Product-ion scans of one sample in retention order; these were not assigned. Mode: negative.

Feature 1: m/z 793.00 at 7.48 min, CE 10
tall (above 20% of base peak): 302.93	357.03	384.97	387.96	405.02	420.97	438.96	441.00	458.98	542.90	576.88	608.91	626.92	632.99	672.85	772.87	774.89	792.86

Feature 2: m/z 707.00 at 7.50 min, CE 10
tall (above 20% of base peak): 368.95	397.06	434.94	442.90	454.96	459.03	462.94	482.92	498.91	500.93	502.95	542.94	562.90	586.93	606.87	666.89	686.90	706.87

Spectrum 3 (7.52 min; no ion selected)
tall (above 20% of base peak): 301.23	359.76	435.91	511.72 | medium (5-20%): 314.00	323.14	343.00	352.43	393.42	421.73	424.00	428.17	484.85	574.00	613.84	663.38	869.00 | short (below 5%): 336.40

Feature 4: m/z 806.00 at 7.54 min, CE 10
tall (above 20% of base peak): 390.04	447.95	463.05	497.95	536.01	541.89	549.88	555.88	561.94	581.87	601.95	605.91	705.90	725.89	745.92	767.90	785.90	805.86

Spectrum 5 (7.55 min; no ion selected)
tall (above 20% of base peak): 301.05	340.00	351.49	358.83	380.00	393.31	511.62	539.06	613.50	680.25	720.00 | medium (5-20%): 313.67	342.00	413.29	427.50	499.75	751.33	927.75

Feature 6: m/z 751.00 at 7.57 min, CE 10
tall (above 20% of base peak): 358.96	392.93	438.94	446.91	460.96	463.02	466.97	494.93	526.90	542.96	546.92	566.93	586.92	630.91	650.93	710.90	730.87	750.82

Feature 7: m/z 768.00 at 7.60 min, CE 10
tall (above 20% of base peak): 255.24	373.99	390.97	417.99	451.09	451.94	481.89	488.14	494.90	543.94	563.95	565.73	571.90	583.88	688.00	707.84	748.10	767.91

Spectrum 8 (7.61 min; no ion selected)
tall (above 20% of base peak): 301.11	322.76	351.33	393.42	407.20	511.85 | medium (5-20%): 334.64	358.88	379.00	410.12	419.00	425.75	479.75	571.00	614.00	731.00	780.50	930.75

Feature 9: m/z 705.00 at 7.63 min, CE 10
tall (above 20% of base peak): 407.11	416.91	432.92	436.98	440.98	456.92	460.92	476.94	481.03	501.00	520.99	540.91	560.94	584.87	624.90	644.93	684.90	704.88

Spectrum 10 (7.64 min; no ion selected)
tall (above 20% of base peak): 301.26	312.89	351.21	358.73	379.13	444.73	511.67	537.76	613.70	718.00	929.29 | medium (5-20%): 406.60	428.17	525.44	532.00	662.71	789.00	961.00

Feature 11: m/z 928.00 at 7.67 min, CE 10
tall (above 20% of base peak): 329.05	335.24	383.89	393.00	405.05	409.88	436.35	466.97	508.99	557.86	668.85	675.93	711.90	723.83	761.95	783.89	927.86	928.31

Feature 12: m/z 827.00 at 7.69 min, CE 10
tall (above 20% of base peak): 330.93	350.99	434.98	458.94	482.85	484.88	486.96	494.94	506.92	554.89	602.97	618.96	622.89	652.87	662.85	683.03	786.92	826.87

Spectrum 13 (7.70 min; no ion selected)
tall (above 20% of base peak): 301.16	322.83	351.65	398.62	410.75	425.86	435.27	511.91	613.56 | medium (5-20%): 358.80	379.29	387.25	448.50	470.50	491.75	531.92	537.78	679.50

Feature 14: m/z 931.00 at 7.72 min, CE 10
tall (above 20% of base peak): 321.10	338.99	347.22	354.96	371.99	412.91	414.95	437.21	592.00	600.88	647.05	660.67	664.89	706.93	744.86	766.89	810.85	930.87

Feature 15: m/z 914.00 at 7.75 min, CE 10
tall (above 20% of base peak): 341.01	368.24	416.96	473.96	477.90	482.90	502.00	515.92	609.90	617.85	621.88	625.94	627.88	689.90	769.90	853.86	893.84	913.85

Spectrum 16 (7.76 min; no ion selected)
tall (above 20% of base peak): 301.24	351.04	613.75 | medium (5-20%): 323.32	339.14	507.42	511.41	930.21 | short (below 5%): 314.00	358.53	406.88	464.17	538.08	597.50	709.08	721.00	946.05	972.21

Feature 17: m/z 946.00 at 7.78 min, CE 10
tall (above 20% of base peak): 255.21	300.16	340.00	400.92	404.85	416.02	427.05	473.21	515.95	516.95	523.95	532.05	539.97	548.86	551.80	701.90	765.91	926.08

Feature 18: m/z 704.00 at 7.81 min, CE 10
tall (above 20% of base peak): 338.25	349.99	364.01	388.06	431.90	439.90	453.91	459.98	471.99	476.09	541.90	583.96	623.91	658.39	663.96	683.91	703.87	704.22

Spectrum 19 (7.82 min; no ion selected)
tall (above 20% of base peak): 301.26	507.40	613.79 | medium (5-20%): 323.11	351.15	359.00	393.16	424.00	511.82	722.15	929.67	972.17 | short (below 5%): 339.73	403.14	464.67	551.43	676.12	779.13

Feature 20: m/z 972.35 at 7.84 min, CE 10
tall (above 20% of base peak): 255.17	281.18	297.16	408.31	440.92	557.97	620.00	679.96	787.87	972.70 | medium (5-20%): 306.13	341.09	356.96	529.87	543.87	556.89	593.86	891.93

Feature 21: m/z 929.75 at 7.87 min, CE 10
tall (above 20% of base peak): 255.26	355.16	653.31	653.89	929.37 | medium (5-20%): 315.00	331.21	375.05	377.17	409.10	417.14	437.17	495.90	605.28	654.20	670.04	872.27	911.49

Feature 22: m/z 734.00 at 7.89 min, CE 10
tall (above 20% of base peak): 197.19	280.21	356.90	395.91	429.99	469.91	489.91	500.80	505.91	523.90	529.90	589.88	653.94	669.78	674.05	693.92	715.99	733.88

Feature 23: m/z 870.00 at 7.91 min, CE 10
tall (above 20% of base peak): 299.30	304.98	319.25	331.94	339.77	349.15	358.92	360.92	362.09	428.01	488.36	521.92	536.04	543.95	607.90	743.91	749.83	870.36

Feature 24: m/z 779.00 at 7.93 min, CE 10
tall (above 20% of base peak): 353.02	396.99	400.99	415.03	447.00	492.01	494.86	510.89	514.92	534.94	554.91	573.04	574.97	596.92	612.89	698.90	758.97	778.91

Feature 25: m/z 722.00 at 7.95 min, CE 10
tall (above 20% of base peak): 283.25	384.99	638.05	721.90 | medium (5-20%): 363.92	390.04	405.01	413.92	449.93	452.40	454.20	497.94	517.93	537.88	661.88	681.90	702.03	704.00

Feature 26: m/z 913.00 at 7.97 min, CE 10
tall (above 20% of base peak): 423.03	653.27	654.27	655.31	913.40 | medium (5-20%): 412.98	504.87	554.90	566.90	604.97	605.34	652.91	692.88	709.00	718.91	812.91	852.87	912.72

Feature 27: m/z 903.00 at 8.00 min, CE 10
tall (above 20% of base peak): 368.94	383.07	387.00	458.89	462.98	498.96	505.05	525.00	584.84	598.85	638.86	658.86	698.85	718.90	776.86	778.86	884.89	902.89

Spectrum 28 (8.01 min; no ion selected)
tall (above 20% of base peak): 358.81	417.64	507.47	613.20 | medium (5-20%): 301.06	321.26	339.43	380.00	404.75	440.00	540.00	553.31	584.00	707.60	747.71	930.92	946.75 | short (below 5%): 499.15

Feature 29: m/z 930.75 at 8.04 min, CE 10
tall (above 20% of base peak): 255.26	347.19	405.04	438.21	493.33	602.85	666.87	724.91	746.91	873.35	930.39	930.82 | medium (5-20%): 303.10	326.94	554.99	606.87	700.80	830.85

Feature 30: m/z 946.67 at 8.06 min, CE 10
tall (above 20% of base peak): 255.27	320.95	403.98	404.90	485.00	513.98	576.94	577.94	602.95	742.85	778.67	946.87 | medium (5-20%): 324.95	414.94	464.85	514.86	565.89	633.92

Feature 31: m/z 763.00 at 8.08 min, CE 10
tall (above 20% of base peak): 396.97	418.97	426.98	434.90	454.99	465.09	494.89	514.91	534.98	538.98	558.99	578.93	599.01	622.91	680.76	702.91	742.91	762.89

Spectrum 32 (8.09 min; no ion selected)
tall (above 20% of base peak): 322.23	342.00	415.75	431.06	441.78	507.34	613.76	674.17	780.25	805.63 | medium (5-20%): 302.17	364.00	382.00	398.60	403.09	489.80	597.18	971.67

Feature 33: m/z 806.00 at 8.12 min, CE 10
tall (above 20% of base peak): 223.10	398.00	458.04	481.92	493.93	497.89	541.90	547.22	565.94	581.95	601.96	621.91	641.93	661.91	765.88	785.90	805.96	806.32

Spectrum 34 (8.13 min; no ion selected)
tall (above 20% of base peak): 338.09	448.00	507.22	560.07	597.52	613.76 | medium (5-20%): 301.41	315.67	358.58	385.40	398.85	408.17	424.43	465.00	520.43	532.15	539.29	553.65

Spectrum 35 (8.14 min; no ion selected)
tall (above 20% of base peak): 376.86	453.00	507.63	597.81 | medium (5-20%): 340.36	358.96	393.00	431.54	438.84	484.50	532.33	539.12	613.50	681.00	735.80	834.31 | short (below 5%): 334.29	362.43

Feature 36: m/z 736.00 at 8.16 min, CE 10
tall (above 20% of base peak): 197.25	211.21	280.22	282.25	298.33	300.26	300.43	372.19	382.05	463.92	512.00	549.87	575.84	675.87	735.86 | medium (5-20%): 281.22	595.93	715.94

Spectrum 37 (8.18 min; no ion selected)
tall (above 20% of base peak): 507.44 | medium (5-20%): 301.93	320.00	358.93	368.92	379.08	398.86	450.22	463.00	539.21	553.26	597.20 | short (below 5%): 421.25	468.00	480.60	565.40	613.32	971.94

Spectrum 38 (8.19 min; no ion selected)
tall (above 20% of base peak): 507.66 | medium (5-20%): 301.67	383.00	400.92	436.76	463.89	597.80	613.95	681.43 | short (below 5%): 358.62	365.71	407.60	426.75	453.00	486.86	500.18	526.88	806.25

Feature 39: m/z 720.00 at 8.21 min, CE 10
tall (above 20% of base peak): 282.28	284.31	343.02	348.00	451.94	475.93	515.94	535.98	555.88	619.95	699.92	719.92 | medium (5-20%): 333.01	421.92	449.98	571.77	579.90	595.93

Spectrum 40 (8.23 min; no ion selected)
tall (above 20% of base peak): 358.24	507.40	680.74 | medium (5-20%): 366.10	387.57	398.33	410.00	420.00	441.22	538.60	713.60 | short (below 5%): 302.33	343.33	428.60	446.75	463.11	638.78	804.75

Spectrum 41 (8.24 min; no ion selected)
tall (above 20% of base peak): 358.84	367.79	507.50 | medium (5-20%): 301.57	323.00	340.10	427.40	501.12	573.00	665.60	680.36	721.00	806.67 | short (below 5%): 314.29	384.40	398.50	533.00	553.24

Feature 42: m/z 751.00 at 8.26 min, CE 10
tall (above 20% of base peak): 309.05	383.00	421.08	438.93	446.99	492.90	500.96	507.00	526.94	546.89	564.91	566.90	586.89	650.88	670.88	710.90	730.84	750.87

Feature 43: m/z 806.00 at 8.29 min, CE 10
tall (above 20% of base peak): 340.10	363.99	523.89	529.91	537.95	539.92	541.97	561.92	585.90	601.91	615.89	645.91	679.90	685.90	725.92	745.87	785.86	805.93

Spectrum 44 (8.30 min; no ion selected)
tall (above 20% of base peak): 359.31	397.77	419.41	447.80	455.00	531.74	574.25	763.00 | medium (5-20%): 313.75	338.25	342.00	346.00	370.43	380.00	400.27	424.60	432.43	807.36

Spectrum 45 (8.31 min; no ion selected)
tall (above 20% of base peak): 301.44	338.50	359.06	398.09	418.36	427.30	533.43	777.60	807.25 | medium (5-20%): 367.40	381.20	505.57	563.36

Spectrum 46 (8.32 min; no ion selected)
tall (above 20% of base peak): 320.73	337.90	358.61	366.50	378.50	401.80	407.60	427.12	542.29	576.00	663.00	779.43 | medium (5-20%): 302.64	315.29	343.25	418.00	463.25	499.29

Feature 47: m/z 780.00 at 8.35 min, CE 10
tall (above 20% of base peak): 307.92	315.06	321.03	342.10	350.04	430.92	466.90	483.04	528.10	558.08	575.96	588.03	595.83	636.10	699.91	739.90	759.95	779.87

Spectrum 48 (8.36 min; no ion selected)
tall (above 20% of base peak): 341.29	359.00	369.00	379.12	386.67	398.94	461.20	576.28 | medium (5-20%): 301.20	445.14	533.00	597.42	747.80	761.40	804.60

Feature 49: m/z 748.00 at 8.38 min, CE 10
tall (above 20% of base peak): 364.11	395.94	455.91	463.90	474.96	477.91	491.02	523.97	543.93	563.87	579.92	627.91	667.96	688.05	689.96	707.91	727.93	747.81

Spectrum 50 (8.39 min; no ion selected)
tall (above 20% of base peak): 340.24	358.29	387.00	400.75	418.33	493.00	506.75	727.00	806.69 | medium (5-20%): 363.80	393.36	427.36

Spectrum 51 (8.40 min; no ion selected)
tall (above 20% of base peak): 314.53	324.00	340.00	350.75	358.73	379.18	422.29	446.00	463.83	511.71	549.00	776.00 | medium (5-20%): 368.00	382.30	393.20	929.29

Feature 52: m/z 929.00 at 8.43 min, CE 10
tall (above 20% of base peak): 320.92	375.10	389.16	424.88	437.35	544.92	574.97	580.86	596.88	625.01	664.95	684.91	692.85	724.87	828.96	848.83	928.93	929.39

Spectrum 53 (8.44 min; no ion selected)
tall (above 20% of base peak): 302.07	337.00	359.44	378.36	390.75	419.71	434.00	446.50	462.00	532.90	558.50	627.00 | medium (5-20%): 342.00	354.00	387.40	402.50	515.40	807.60

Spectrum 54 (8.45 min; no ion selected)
tall (above 20% of base peak): 322.54	344.23	358.90	377.57	387.40	469.00	487.25	806.00 | medium (5-20%): 330.36	398.25	401.00	408.82	422.71	492.00	744.29	778.15	793.50	814.75

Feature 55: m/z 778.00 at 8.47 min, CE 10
tall (above 20% of base peak): 322.99	335.45	391.90	399.10	400.94	421.96	439.00	440.92	457.95	458.80	506.00	533.95	577.96	593.85	677.92	697.92	777.84	778.30

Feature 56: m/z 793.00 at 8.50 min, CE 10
tall (above 20% of base peak): 415.05	444.94	498.92	508.94	528.94	540.84	548.96	568.94	584.91	588.95	608.93	632.95	648.93	652.91	712.84	752.93	772.96	792.93

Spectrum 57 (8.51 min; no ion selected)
tall (above 20% of base peak): 301.33	326.00	339.18	358.69	377.33	407.00	436.00	551.25	609.50	645.00 | medium (5-20%): 323.24	342.82	354.00	393.50	426.00	444.75	805.67 | short (below 5%): 398.50

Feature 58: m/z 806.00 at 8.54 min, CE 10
tall (above 20% of base peak): 315.96	449.90	468.91	488.90	492.95	495.93	518.00	601.93	641.90	662.04	705.89	725.95	745.90	746.42	765.85	785.84	805.86	806.01

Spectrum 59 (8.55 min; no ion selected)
tall (above 20% of base peak): 319.67	343.47	358.90	372.00	385.67	388.91	399.80	440.43	446.11	471.80	503.00	520.00	571.25	778.17	806.00 | medium (5-20%): 301.64	531.36

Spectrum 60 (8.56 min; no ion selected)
tall (above 20% of base peak): 302.71	314.88	323.31	344.25	363.12	379.57	383.78	386.90	394.00	406.00	422.83	434.71	486.33	532.00	539.40	563.57	636.25	780.00

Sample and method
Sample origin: Mus musculus
Mass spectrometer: ABI Sciex 5500 QTrap
Study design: Lipidomics of mouse embryonic lenses at E18.5 comparing Gpx4 knockout with wild type to test how GPX4 loss affects phospholipids and oxidized phospholipids. Four pooled lens samples per genotype were each acquired with three scan types.
This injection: genotype: Gpx4 knockout; method: precursor scan 255, negative mode, C18; time: embryonic day 18.5; material: embryonic eye lens; sample source: Eye lens tissue
Study: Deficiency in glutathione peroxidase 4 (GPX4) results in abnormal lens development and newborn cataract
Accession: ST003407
